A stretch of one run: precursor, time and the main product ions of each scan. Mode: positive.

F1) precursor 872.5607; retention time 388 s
386.3531 18
526.4369 21
670.4785 4
688.4901 19
768.5523 13
810.5633 8
828.5737 100
829.5771 22
872.5633 39

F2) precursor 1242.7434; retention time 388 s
386.3542 9
400.3677 12
774.5986 10
1058.7246 9
1076.7319 13
1094.7448 9
1100.7356 24
1118.7474 47
1119.7505 8
1136.7570 100
1137.7574 16
1144.7233 9
1154.7675 46
1155.7683 10
1162.7373 36
1163.7372 9
1180.7458 74
1181.7501 13
1198.7554 88
1199.7573 12
1224.7395 36
1242.7465 92

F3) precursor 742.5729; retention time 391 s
355.3109 1
369.3266 2
386.3532 33
387.3564 3
460.3904 2
724.5630 3
742.5735 100

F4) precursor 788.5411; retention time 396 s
226.2168 1
265.2281 2
282.2541 23
283.2579 1
404.3638 16
405.3677 2
752.5217 1
770.5317 20
771.5347 4
788.5424 100

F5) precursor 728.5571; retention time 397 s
355.3109 3
372.3375 41
373.3408 5
710.5472 6
711.5504 2
728.5579 100

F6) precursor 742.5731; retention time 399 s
355.3108 1
369.3266 2
386.3531 35
387.3564 4
460.3898 2
724.5623 3
742.5732 100

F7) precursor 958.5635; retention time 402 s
369.3262 6
386.3530 40
387.3565 4
526.4365 32
527.4396 5
670.4789 17
712.4893 6
730.5003 36
731.5026 6
750.5412 7
774.4899 5
810.5627 61
811.5654 15
828.5728 6
854.5521 20
870.5837 100
871.5870 24
914.5735 49
915.5777 13
958.5632 22

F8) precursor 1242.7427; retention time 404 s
400.3688 14
1058.7260 9
1076.7314 14
1094.7484 8
1100.7375 6
1102.7114 8
1118.7437 23
1120.7208 10
1136.7555 53
1137.7598 11
1138.7385 6
1154.7675 57
1155.7631 10
1162.7345 17
1180.7458 63
1181.7494 13
1198.7560 84
1199.7610 17
1206.7227 8
1224.7358 35
1225.7375 7
1242.7468 100

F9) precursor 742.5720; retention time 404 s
355.3108 2
369.3264 2
386.3531 34
387.3564 3
460.3898 2
724.5625 3
742.5732 100

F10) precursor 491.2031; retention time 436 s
136.0394 5
164.0343 10
237.0871 100
238.0907 4
265.0821 51

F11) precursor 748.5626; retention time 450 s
282.2541 100
283.2576 7
482.4105 15
730.5517 5
748.5623 31

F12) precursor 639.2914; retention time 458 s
155.0105 9
313.2738 100
314.2771 11
325.1073 5
326.1105 6

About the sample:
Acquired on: Q Exactive
Method: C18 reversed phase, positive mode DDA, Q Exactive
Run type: pooled QC
Data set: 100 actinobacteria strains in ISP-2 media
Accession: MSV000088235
